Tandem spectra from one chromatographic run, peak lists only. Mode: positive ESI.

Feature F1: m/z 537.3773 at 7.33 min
peak	peak_mz	rel. int. (%)
1	537.374	100
2	535.361	18
3	119.083	13
4	254.089	13
5	142.991	12
6	151.077	12
7	179.101	11
8	204.139	11
9	191.106	11
10	200.958	10
11	205.001	10
12	223.095	10
13	326.265	10
14	518.369	10
15	398.789	10
16	175.110	10
17	187.808	10
18	535.421	10

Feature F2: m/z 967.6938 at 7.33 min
peak	peak_mz	rel. int. (%)
1	967.692	100
2	495.365	24
3	496.366	6
4	485.245	3
5	965.632	3
6	499.370	3
7	963.652	3
8	491.341	2
9	497.370	2
10	505.352	2
11	457.343	2
12	492.337	2
13	383.309	2
14	523.362	2
15	951.670	2
16	221.089	2
17	538.384	2
18	964.636	2

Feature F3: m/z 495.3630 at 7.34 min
peak	peak_mz	rel. int. (%)
1	381.273	100
2	239.128	66
3	183.098	65
4	195.096	60
5	313.266	57
6	493.355	56
7	314.273	51
8	197.118	49
9	244.977	49
10	115.057	43
11	138.097	40
12	213.157	39
13	109.107	38
14	249.124	38
15	329.216	38
16	170.086	37
17	466.330	37
18	487.337	37

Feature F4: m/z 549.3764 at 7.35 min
peak	peak_mz	rel. int. (%)
1	549.377	100
2	547.361	28
3	211.093	5
4	267.125	4
5	339.294	4
6	546.375	3
7	299.152	3
8	121.099	3
9	263.103	3
10	214.050	3
11	206.201	2
12	117.078	2
13	139.075	2
14	229.123	2
15	465.331	2
16	491.242	2
17	123.047	2
18	205.200	2

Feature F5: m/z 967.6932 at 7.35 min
peak	peak_mz	rel. int. (%)
1	967.691	100
2	495.367	10
3	496.365	3
4	965.639	3
5	449.331	1
6	497.369	1
7	547.355	1
8	505.346	1
9	613.332	1
10	964.662	1
11	158.970	1
12	331.207	1
13	829.546	1
14	545.554	1
15	217.142	1
16	958.053	1
17	184.074	1
18	260.089	1

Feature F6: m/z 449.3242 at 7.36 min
peak	peak_mz	rel. int. (%)
1	449.322	100
2	447.288	16
3	447.325	12
4	97.924	12
5	301.796	12
6	146.106	10
7	227.144	10
8	98.108	10
9	298.273	10
10	154.123	9
11	176.124	9
12	291.152	9
13	143.088	9
14	153.048	9
15	249.140	9
16	174.145	9
17	438.328	9
18	95.084	9

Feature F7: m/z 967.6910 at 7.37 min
peak	peak_mz	rel. int. (%)
1	967.691	100
2	965.631	3
3	495.360	1
4	963.655	1
5	485.354	1
6	228.124	1
7	963.591	1

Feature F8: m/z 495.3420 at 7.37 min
peak	peak_mz	rel. int. (%)
1	495.340	100
2	493.349	3
3	481.389	1
4	217.147	1
5	323.204	1

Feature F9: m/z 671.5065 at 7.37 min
peak	peak_mz	rel. int. (%)
1	671.505	100
2	669.434	5
3	669.942	2
4	403.235	2
5	419.222	2
6	345.201	2
7	112.088	2
8	411.354	2
9	669.142	1
10	499.340	1
11	325.284	1
12	603.918	1
13	401.217	1
14	401.238	1
15	51.930	1
16	219.177	1
17	444.272	1
18	481.356	1

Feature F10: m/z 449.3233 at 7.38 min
peak	peak_mz	rel. int. (%)
1	449.324	100
2	419.170	11
3	447.341	11
4	133.015	10
5	331.211	10
6	287.229	10
7	133.102	9
8	181.051	9
9	215.965	9
10	201.132	8
11	433.375	8
12	144.089	8
13	149.135	8
14	337.296	8
15	121.105	8
16	169.081	7
17	433.346	7
18	305.180	7

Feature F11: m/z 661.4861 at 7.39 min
peak	peak_mz	rel. int. (%)
1	661.486	100
2	659.445	1

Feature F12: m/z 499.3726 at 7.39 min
peak	peak_mz	rel. int. (%)
1	499.372	100
2	496.342	12
3	497.366	11
4	496.841	10
5	495.837	10
6	339.295	6
7	193.119	4
8	208.114	4
9	151.074	4
10	149.062	3
11	230.201	3
12	437.320	3
13	251.155	3
14	383.334	3
15	439.227	3
16	131.091	3
17	166.093	3
18	217.144	3

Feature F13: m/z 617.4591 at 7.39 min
peak	peak_mz	rel. int. (%)
1	617.459	100
2	317.177	3
3	615.415	2
4	597.718	2
5	615.624	1
6	615.550	1
7	597.411	1
8	447.282	1
9	338.821	1
10	598.248	1
11	184.069	1
12	473.299	1
13	485.275	1
14	572.115	1
15	371.233	1
16	241.152	1
17	399.729	1
18	509.244	1

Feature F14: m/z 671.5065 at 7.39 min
peak	peak_mz	rel. int. (%)
1	671.504	100
2	669.434	14
3	669.959	7
4	668.465	7
5	373.190	7
6	419.246	7
7	401.221	6
8	261.142	6
9	559.340	6
10	669.933	6
11	612.022	6
12	532.837	5
13	265.158	5
14	658.082	5
15	612.378	5
16	164.115	5
17	278.178	5
18	345.264	5

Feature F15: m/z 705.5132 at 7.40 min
peak	peak_mz	rel. int. (%)
1	705.510	100
2	703.484	11
3	703.427	6
4	702.505	5
5	449.218	4
6	106.924	3
7	662.491	3
8	158.964	3
9	403.239	3
10	133.107	3
11	317.211	3
12	377.228	3
13	451.277	3
14	605.399	3
15	617.801	3
16	626.715	3
17	101.058	3
18	367.175	3

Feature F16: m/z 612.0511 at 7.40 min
peak	peak_mz	rel. int. (%)
1	612.051	100
2	609.432	25
3	571.393	19
4	610.399	15
5	317.175	14
6	609.390	13
7	109.104	12
8	610.470	12
9	610.130	10
10	572.386	9
11	163.062	9
12	80.108	9
13	374.247	9
14	546.366	8
15	174.938	8
16	213.197	8
17	568.833	8
18	608.419	8

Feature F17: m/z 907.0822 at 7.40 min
peak	peak_mz	rel. int. (%)
1	907.080	100
2	905.578	24
3	903.565	19
4	903.611	14
5	226.948	12
6	905.495	11
7	904.583	10
8	69.937	10
9	889.009	9
10	195.098	9
11	243.163	9
12	420.682	9
13	435.264	9
14	840.900	9
15	905.514	9
16	904.602	9
17	174.952	9
18	496.239	9

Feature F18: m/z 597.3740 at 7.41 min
peak	peak_mz	rel. int. (%)
1	597.373	100
2	595.408	27
3	595.376	16
4	529.283	12
5	177.120	9
6	225.257	9
7	151.079	8
8	308.224	8
9	235.780	8
10	270.287	8
11	305.917	7
12	507.384	7
13	483.306	7
14	101.102	7
15	541.302	7
16	82.929	7
17	172.120	7
18	320.229	7

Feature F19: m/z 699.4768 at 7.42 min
peak	peak_mz	rel. int. (%)
1	699.474	100
2	697.464	13
3	401.228	10
4	402.220	6
5	183.101	5
6	696.452	5
7	695.457	5
8	158.961	4
9	381.079	4
10	337.102	4
11	304.913	3
12	583.059	3
13	656.065	3
14	271.123	3
15	151.114	3
16	388.232	3
17	542.437	3
18	130.105	3

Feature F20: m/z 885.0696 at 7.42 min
peak	peak_mz	rel. int. (%)
1	885.069	100
2	881.562	17
3	883.545	14
4	882.590	12
5	880.607	11
6	882.510	10
7	882.037	9
8	224.132	8
9	529.271	8
10	297.250	8
11	177.115	8
12	367.220	7
13	173.134	7
14	598.039	7
15	842.845	7
16	467.343	7
17	656.869	7
18	821.267	7

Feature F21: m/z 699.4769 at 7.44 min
peak	peak_mz	rel. int. (%)
1	699.479	100
2	697.476	7
3	696.455	5
4	401.225	5
5	696.446	5
6	696.494	4
7	402.255	4
8	695.461	4
9	402.225	4
10	529.279	4
11	445.241	3
12	227.126	3
13	226.948	3
14	419.238	3
15	644.453	3
16	303.173	3
17	638.390	3
18	540.448	3

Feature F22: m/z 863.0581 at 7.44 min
peak	peak_mz	rel. int. (%)
1	863.058	100
2	861.542	22
3	859.577	15
4	860.542	10
5	861.045	7
6	619.416	6
7	648.012	5
8	434.163	5
9	383.210	5
10	605.469	5
11	452.373	5
12	748.683	5
13	573.125	4
14	860.590	4
15	151.087	4
16	732.815	4
17	281.149	4
18	639.405	4

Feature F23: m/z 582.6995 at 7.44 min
peak	peak_mz	rel. int. (%)
1	582.699	100
2	579.391	10
3	421.348	10
4	380.285	9
5	514.022	8
6	481.437	8
7	188.099	8
8	565.425	8
9	124.080	8
10	358.265	7
11	359.233	7
12	580.011	7
13	189.167	7
14	273.148	7
15	533.345	7
16	550.843	7
17	558.345	7
18	111.082	7

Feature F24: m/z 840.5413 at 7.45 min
peak	peak_mz	rel. int. (%)
1	840.545	100
2	837.464	6
3	837.560	4
4	838.016	3
5	838.539	3
6	405.263	3
7	479.372	3
8	251.156	3
9	821.588	3
10	612.339	2
11	837.016	2
12	836.620	2
13	838.131	2
14	309.297	2
15	137.917	2
16	149.131	2
17	478.440	2
18	341.222	2

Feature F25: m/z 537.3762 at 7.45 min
peak	peak_mz	rel. int. (%)
1	537.376	100
2	378.258	45
3	535.401	31
4	188.121	23
5	199.155	17
6	222.109	17
7	459.225	17
8	67.913	17
9	535.518	17
10	282.280	17
11	221.136	16
12	130.005	16
13	524.439	16
14	335.197	15
15	132.093	15
16	304.268	15
17	481.254	15
18	142.001	15

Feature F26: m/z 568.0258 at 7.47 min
peak	peak_mz	rel. int. (%)
1	568.021	100
2	566.400	17
3	565.415	17
4	566.434	16
5	226.954	12
6	207.139	10
7	158.964	9
8	209.116	7
9	545.234	7
10	565.505	6
11	543.676	6
12	121.096	6
13	183.101	6
14	226.254	6
15	265.142	6
16	325.181	6
17	549.397	6
18	55.915	6

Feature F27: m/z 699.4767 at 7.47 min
peak	peak_mz	rel. int. (%)
1	699.476	100
2	697.477	14
3	401.227	9
4	226.953	9
5	696.435	8
6	695.464	6
7	540.476	5
8	663.463	5
9	402.248	4
10	229.132	4
11	227.130	4
12	385.232	4
13	185.081	4
14	403.242	3
15	415.251	3
16	167.076	3
17	303.148	3
18	313.980	3

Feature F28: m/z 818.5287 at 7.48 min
peak	peak_mz	rel. int. (%)
1	818.528	100
2	815.479	6
3	816.033	4
4	815.567	4
5	816.563	4
6	184.076	3
7	816.498	3
8	477.214	3
9	814.996	3
10	814.512	3
11	814.552	2
12	659.432	2
13	481.244	2
14	783.040	2
15	493.333	2
16	404.278	2
17	333.182	2
18	263.154	2

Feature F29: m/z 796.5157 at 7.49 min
peak	peak_mz	rel. int. (%)
1	796.514	100
2	793.544	3
3	793.482	3
4	794.520	3
5	794.560	3
6	792.495	3
7	365.131	2
8	794.431	2
9	759.473	2
10	792.974	1
11	794.710	1
12	634.315	1
13	793.811	1
14	373.140	1
15	774.124	1
16	782.412	1
17	712.347	1
18	135.118	1

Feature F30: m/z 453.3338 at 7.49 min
peak	peak_mz	rel. int. (%)
1	453.332	100
2	192.190	13
3	241.197	13
4	201.165	12
5	269.736	11
6	307.223	10
7	145.105	10
8	203.177	10
9	265.738	10
10	187.147	10
11	391.333	9
12	252.870	9
13	323.011	9
14	142.058	9
15	403.271	9
16	115.055	9
17	157.097	9
18	167.992	8

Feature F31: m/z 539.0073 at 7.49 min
peak	peak_mz	rel. int. (%)
1	537.375	100
2	539.009	53
3	211.093	13
4	537.438	6
5	108.045	5
6	327.287	5
7	536.370	5
8	408.387	4
9	536.822	4
10	378.258	4
11	535.383	4
12	210.085	3
13	502.295	3
14	388.369	3
15	537.266	3
16	107.091	3
17	405.246	3
18	471.415	3

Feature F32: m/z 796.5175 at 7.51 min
peak	peak_mz	rel. int. (%)
1	796.516	100
2	792.545	4
3	794.543	4
4	793.528	3
5	794.472	3
6	793.471	2
7	794.019	2
8	226.949	2
9	125.094	2
10	794.624	2
11	697.498	2
12	501.334	1
13	761.503	1
14	794.833	1
15	210.106	1
16	411.242	1
17	505.348	1
18	793.981	1

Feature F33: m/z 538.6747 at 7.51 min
peak	peak_mz	rel. int. (%)
1	538.675	100
2	535.372	24
3	135.115	15
4	495.340	14
5	523.395	12
6	378.281	12
7	471.788	12
8	468.790	11
9	536.349	11
10	227.126	11
11	313.271	11
12	524.317	11
13	525.205	11
14	131.981	11
15	163.121	11
16	232.122	11
17	228.134	10
18	480.309	10

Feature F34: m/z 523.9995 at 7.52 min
peak	peak_mz	rel. int. (%)
1	523.999	100
2	521.374	17
3	522.377	11
4	322.239	8
5	199.043	8
6	522.347	8
7	516.311	7
8	83.036	6
9	483.344	6
10	504.492	6
11	209.121	6
12	313.276	6
13	225.120	6
14	301.293	6
15	203.143	5
16	228.134	5
17	459.426	5
18	225.983	5

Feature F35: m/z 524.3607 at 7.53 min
peak	peak_mz	rel. int. (%)
1	524.362	100
2	522.375	1
3	521.384	1
4	522.344	1
5	521.348	1
6	321.242	1
7	509.382	1
8	415.272	1
9	474.816	1
10	123.052	1

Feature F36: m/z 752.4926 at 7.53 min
peak	peak_mz	rel. int. (%)
1	752.493	100
2	749.408	6
3	750.418	3
4	750.504	2
5	715.472	1
6	750.016	1
7	421.340	1
8	748.493	1
9	207.099	1
10	750.929	1
11	618.325	1
12	748.452	1
13	716.474	1
14	683.645	1
15	354.299	1
16	611.499	1
17	524.021	1
18	749.770	1

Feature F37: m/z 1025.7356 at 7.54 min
peak	peak_mz	rel. int. (%)
1	1025.737	100
2	1023.697	1
3	1023.683	1
4	1022.533	1
5	489.368	1
6	615.459	1
7	355.276	1
8	389.244	1
9	872.601	1
10	643.329	1
11	151.075	1
12	774.498	1
13	174.149	1
14	561.373	1
15	1022.769	1
16	1024.097	1
17	226.973	1
18	467.337	1

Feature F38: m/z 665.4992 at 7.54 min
peak	peak_mz	rel. int. (%)
1	665.497	100
2	663.360	20
3	662.442	19
4	353.231	18
5	663.447	17
6	662.361	15
7	409.254	14
8	662.935	14
9	542.413	7
10	631.484	4
11	313.279	4
12	661.377	4
13	649.440	4
14	541.413	4
15	354.230	3
16	649.943	3
17	213.077	3
18	547.368	3

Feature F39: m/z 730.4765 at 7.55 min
peak	peak_mz	rel. int. (%)
1	730.477	100
2	728.493	4
3	727.445	2
4	665.495	1
5	727.483	1
6	727.967	1
7	727.491	1
8	221.132	1
9	661.352	1
10	666.496	1
11	647.455	1
12	726.450	1
13	133.087	1
14	662.364	1
15	661.452	1
16	726.950	1

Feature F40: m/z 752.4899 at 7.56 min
peak	peak_mz	rel. int. (%)
1	752.488	100
2	749.409	25
3	750.412	16
4	750.501	6
5	748.529	5
6	353.302	5
7	749.539	4
8	715.449	2
9	715.945	2
10	716.430	2
11	750.004	2
12	300.302	1
13	423.305	1
14	712.374	1
15	313.277	1
16	749.961	1
17	728.170	1
18	226.954	1

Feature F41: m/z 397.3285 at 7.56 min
peak	peak_mz	rel. int. (%)
1	397.324	100
2	173.129	14
3	140.008	13
4	160.117	13
5	133.116	12
6	285.200	12
7	147.118	12
8	229.174	11
9	242.196	11
10	395.166	11
11	91.917	10
12	168.999	10
13	233.222	10
14	333.400	10
15	109.021	10
16	106.068	9
17	283.105	9
18	263.128	9

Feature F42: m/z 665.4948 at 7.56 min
peak	peak_mz	rel. int. (%)
1	665.497	100
2	662.361	21
3	663.365	15
4	409.258	13
5	662.441	10
6	663.450	10
7	662.941	8
8	353.225	7
9	663.941	6
10	195.098	5
11	354.232	5
12	335.185	5
13	142.939	4
14	661.461	4
15	477.329	4
16	479.340	4
17	565.429	4
18	410.262	4

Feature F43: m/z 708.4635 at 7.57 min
peak	peak_mz	rel. int. (%)
1	708.462	100
2	705.380	12
3	706.386	5
4	705.449	3
5	706.484	2
6	704.503	2
7	601.375	1
8	706.670	1
9	605.424	1
10	706.963	1
11	705.962	1
12	265.171	1
13	702.251	1
14	365.138	1

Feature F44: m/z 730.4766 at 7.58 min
peak	peak_mz	rel. int. (%)
1	730.475	100
2	728.495	16
3	665.491	4
4	661.355	2
5	693.921	2
6	539.395	2
7	666.498	2
8	435.239	1
9	727.448	1
10	403.262	1
11	693.438	1
12	648.485	1
13	728.704	1
14	694.444	1
15	726.960	1
16	647.482	1
17	226.953	1
18	471.262	1

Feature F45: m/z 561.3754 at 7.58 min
peak	peak_mz	rel. int. (%)
1	561.375	100
2	249.112	23
3	524.864	19
4	305.129	18
5	559.377	13
6	524.364	9
7	313.278	7
8	558.385	6
9	493.348	6
10	94.919	6
11	166.016	5
12	120.094	5
13	174.854	5
14	446.272	5
15	495.331	5
16	129.039	5
17	339.284	5
18	296.369	5

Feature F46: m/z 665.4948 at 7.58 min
peak	peak_mz	rel. int. (%)
1	665.496	100
2	353.227	15
3	662.454	12
4	663.471	12
5	662.364	11
6	409.257	10
7	662.944	8
8	410.257	7
9	547.368	6
10	354.224	5
11	663.955	5
12	581.357	4
13	314.286	4
14	662.899	4
15	663.360	4
16	267.148	4
17	453.337	4
18	662.992	3

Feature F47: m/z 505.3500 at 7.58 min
peak	peak_mz	rel. int. (%)
1	505.345	100
2	172.120	6
3	502.358	6
4	128.139	5
5	277.217	5
6	322.350	5
7	322.903	5
8	107.091	5
9	391.219	5
10	98.992	5
11	304.194	5
12	435.966	5
13	461.827	5
14	465.336	5
15	153.127	5
16	263.131	5
17	437.236	5
18	224.880	5

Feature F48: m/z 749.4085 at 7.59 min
peak	peak_mz	rel. int. (%)
1	749.406	100
2	747.525	40
3	629.458	20
4	745.503	10
5	630.459	7
6	267.119	6
7	561.371	6
8	746.502	5
9	464.257	5
10	463.258	5
11	708.457	5
12	686.445	4
13	493.248	4
14	716.948	4
15	142.938	4
16	393.217	4
17	505.352	3
18	239.088	3

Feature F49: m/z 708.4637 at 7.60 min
peak	peak_mz	rel. int. (%)
1	708.464	100
2	705.382	12
3	706.384	8
4	704.494	4
5	706.473	3
6	365.132	3
7	705.501	2
8	672.424	1
9	639.443	1
10	623.434	1
11	638.895	1
12	685.125	1
13	671.421	1
14	299.307	1
15	687.417	1
16	533.367	1
17	688.467	1
18	413.277	1

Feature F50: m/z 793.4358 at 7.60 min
peak	peak_mz	rel. int. (%)
1	793.435	100
2	673.484	19
3	791.557	11
4	674.494	9
5	791.531	9
6	791.601	8
7	708.952	7
8	184.071	6
9	405.282	5
10	789.989	5
11	365.133	5
12	387.249	4
13	309.121	4
14	686.454	4
15	116.073	4
16	790.560	4
17	333.131	4
18	687.840	3

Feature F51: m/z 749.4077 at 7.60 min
peak	peak_mz	rel. int. (%)
1	749.409	100
2	747.523	17
3	629.458	16
4	630.453	11
5	686.459	10
6	664.929	8
7	493.237	7
8	708.457	6
9	746.511	5
10	745.504	5
11	713.475	5
12	686.514	4
13	287.144	4
14	664.432	4
15	694.338	4
16	545.107	3
17	309.132	3
18	629.347	3

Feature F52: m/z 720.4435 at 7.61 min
peak	peak_mz	rel. int. (%)
1	686.449	100
2	686.952	80
3	687.453	45
4	717.485	8
5	718.446	8
6	687.949	8
7	686.538	6
8	718.505	5
9	688.438	5
10	585.410	5
11	252.133	5
12	664.433	4
13	717.470	4
14	717.958	4
15	389.248	4
16	716.457	4
17	391.207	3
18	717.555	3

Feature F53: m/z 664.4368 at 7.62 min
peak	peak_mz	rel. int. (%)
1	664.436	100
2	661.464	4
3	662.448	2
4	660.476	1
5	353.227	1
6	661.932	1
7	660.388	1
8	661.901	1
9	227.133	1
10	409.259	1
11	661.357	1
12	662.352	1
13	211.093	1

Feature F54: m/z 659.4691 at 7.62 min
peak	peak_mz	rel. int. (%)
1	659.468	100
2	375.194	5
3	657.446	5
4	656.449	4
5	333.162	3
6	359.222	3
7	287.143	3
8	239.087	2
9	572.900	2
10	237.122	2
11	590.418	2
12	255.167	2
13	649.129	2
14	205.088	2
15	292.109	2
16	612.297	2
17	603.907	2
18	147.044	2

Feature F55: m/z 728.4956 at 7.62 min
peak	peak_mz	rel. int. (%)
1	728.493	100
2	664.934	11
3	664.434	9
4	665.440	6
5	726.504	5
6	725.537	4
7	726.461	4
8	659.477	4
9	726.544	4
10	642.937	4
11	523.209	4
12	725.507	4
13	469.233	4
14	695.930	4
15	618.335	3
16	642.429	3
17	401.226	3
18	665.939	3

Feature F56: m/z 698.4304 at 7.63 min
peak	peak_mz	rel. int. (%)
1	664.435	100
2	664.935	87
3	665.438	34
4	695.460	14
5	665.938	10
6	694.457	7
7	401.230	5
8	226.952	5
9	696.452	4
10	642.430	4
11	666.444	4
12	694.931	3
13	313.267	3
14	505.350	3
15	665.312	2
16	491.364	2
17	675.415	2
18	696.505	2

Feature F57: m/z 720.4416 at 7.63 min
peak	peak_mz	rel. int. (%)
1	686.448	100
2	686.947	82
3	687.449	34
4	717.482	21
5	687.952	17
6	718.485	13
7	664.430	11
8	688.457	9
9	697.437	9
10	718.670	8
11	687.082	8
12	642.423	7
13	685.437	7
14	403.175	7
15	717.604	7
16	664.932	7
17	717.919	6
18	175.130	6

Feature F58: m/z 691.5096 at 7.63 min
peak	peak_mz	rel. int. (%)
1	691.504	100
2	505.346	48
3	689.495	30
4	506.357	28
5	687.457	27
6	211.093	25
7	687.951	25
8	409.259	24
9	437.216	21
10	171.100	20
11	353.229	20
12	664.432	18
13	688.446	17
14	125.101	13
15	627.898	12
16	209.079	12
17	226.951	11
18	664.258	11

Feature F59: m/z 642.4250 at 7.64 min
peak	peak_mz	rel. int. (%)
1	642.426	100
2	317.172	2
3	640.444	1
4	639.406	1
5	638.891	1
6	584.389	1

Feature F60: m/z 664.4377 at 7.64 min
peak	peak_mz	rel. int. (%)
1	664.438	100
2	661.467	3
3	662.447	1
4	407.240	1
5	627.401	1
6	276.161	1
7	134.088	1
8	569.308	1
9	367.233	1
10	662.180	1
11	660.500	1
12	267.158	1

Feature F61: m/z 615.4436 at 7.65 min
peak	peak_mz	rel. int. (%)
1	615.443	100
2	613.419	5
3	331.168	4
4	613.411	4
5	319.202	3
6	613.472	3
7	332.185	3
8	289.127	3
9	315.066	3
10	196.124	3
11	572.382	3
12	54.920	3
13	112.051	3
14	159.115	3
15	607.334	3
16	303.193	3
17	195.059	2
18	477.327	2

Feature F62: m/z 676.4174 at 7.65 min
peak	peak_mz	rel. int. (%)
1	642.423	100
2	642.925	82
3	643.427	41
4	643.930	12
5	673.459	7
6	674.488	6
7	644.427	4
8	349.272	4
9	653.422	4
10	674.110	4
11	365.129	4
12	673.925	3
13	505.280	3
14	643.525	3
15	605.880	3
16	375.252	3
17	607.395	3
18	347.185	3

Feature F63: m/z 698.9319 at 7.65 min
peak	peak_mz	rel. int. (%)
1	664.439	100
2	664.940	99
3	665.435	35
4	695.462	17
5	696.472	11
6	696.510	11
7	226.950	10
8	666.437	9
9	665.944	9
10	696.409	8
11	675.432	7
12	401.229	7
13	627.906	6
14	642.433	6
15	415.231	6
16	643.436	6
17	642.936	6
18	664.515	6

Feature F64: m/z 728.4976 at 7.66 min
peak	peak_mz	rel. int. (%)
1	728.494	100
2	642.414	11
3	664.936	10
4	642.925	8
5	726.514	8
6	724.549	5
7	725.524	4
8	664.431	4
9	726.476	4
10	725.838	4
11	725.456	4
12	725.490	4
13	657.471	3
14	690.496	3
15	429.270	3
16	704.799	3
17	585.771	3
18	305.132	3

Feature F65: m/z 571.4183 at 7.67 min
peak	peak_mz	rel. int. (%)
1	571.417	100
2	569.399	8
3	317.175	5
4	235.133	5
5	568.390	4
6	568.241	4
7	177.054	4
8	490.352	4
9	529.798	4
10	121.103	4
11	197.125	4
12	301.206	4
13	429.286	4
14	289.100	4
15	505.335	4
16	161.050	4
17	243.128	4
18	295.200	4

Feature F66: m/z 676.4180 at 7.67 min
peak	peak_mz	rel. int. (%)
1	642.423	100
2	642.926	74
3	643.425	29
4	643.925	16
5	673.470	14
6	674.447	12
7	674.478	11
8	417.225	10
9	365.137	6
10	420.235	6
11	361.233	6
12	674.556	6
13	419.247	5
14	672.779	5
15	422.222	4
16	421.245	4
17	226.959	4
18	423.234	4

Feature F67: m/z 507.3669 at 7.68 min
peak	peak_mz	rel. int. (%)
1	507.364	100
2	313.273	26
3	195.101	20
4	314.274	7
5	229.141	6
6	311.181	5
7	167.107	5
8	504.348	5
9	296.205	5
10	328.297	4
11	282.778	4
12	151.016	4
13	241.991	4
14	504.383	4
15	227.203	4
16	252.130	4
17	109.098	4
18	189.980	4

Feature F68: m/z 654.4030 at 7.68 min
peak	peak_mz	rel. int. (%)
1	620.413	100
2	620.912	82
3	621.412	34
4	651.439	20
5	621.914	7
6	652.445	7
7	317.166	5
8	620.343	4
9	339.180	4
10	501.347	4
11	622.415	3
12	173.095	3
13	299.149	3
14	619.791	3
15	125.096	3
16	598.890	3
17	598.416	3
18	622.919	3

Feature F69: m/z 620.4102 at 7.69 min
peak	peak_mz	rel. int. (%)
1	620.410	100
2	617.436	2
3	618.421	2
4	363.247	1
5	361.201	1
6	618.014	1
7	133.085	1

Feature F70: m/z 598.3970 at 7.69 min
peak	peak_mz	rel. int. (%)
1	598.397	100
2	595.413	1
3	319.187	1
4	596.060	1
5	594.856	1

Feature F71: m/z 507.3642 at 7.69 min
peak	peak_mz	rel. int. (%)
1	507.364	100
2	195.098	15
3	313.273	10
4	505.351	8
5	251.129	8
6	196.099	4
7	314.306	4
8	257.248	4
9	255.154	3
10	458.716	3
11	469.835	3
12	78.067	3
13	250.758	3
14	356.283	3
15	237.095	3
16	336.197	3
17	472.446	3
18	255.122	3

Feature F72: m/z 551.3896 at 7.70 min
peak	peak_mz	rel. int. (%)
1	551.393	100
2	549.370	97
3	267.114	23
4	211.092	23
5	341.307	20
6	209.077	18
7	342.301	15
8	505.338	12
9	317.856	11
10	394.142	11
11	531.354	10
12	123.126	10
13	319.197	10
14	205.077	10
15	222.050	10
16	337.087	10
17	123.077	9
18	286.161	9

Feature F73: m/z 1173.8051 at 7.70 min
peak	peak_mz	rel. int. (%)
1	1173.805	100
2	226.955	4
3	362.931	4
4	508.373	3
5	233.070	3
6	676.376	3
7	1172.297	3
8	1160.723	3
9	1170.819	3
10	551.336	3
11	663.443	2
12	577.401	2
13	618.430	2
14	646.438	2
15	824.894	2
16	393.372	2
17	581.350	2
18	1061.779	2

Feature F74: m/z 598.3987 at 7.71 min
peak	peak_mz	rel. int. (%)
1	598.398	100
2	595.411	1
3	595.395	1
4	596.717	1

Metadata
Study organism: Homo sapiens
MS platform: maXis
Preparation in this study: Swabs of laptop surface extracted and analysed by LC-MS/MS on a Bruker maXis instrument.
Study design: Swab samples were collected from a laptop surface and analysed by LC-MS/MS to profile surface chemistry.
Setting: laptop surface
Material: laptop surface swab
Dataset: laptop v3
Repository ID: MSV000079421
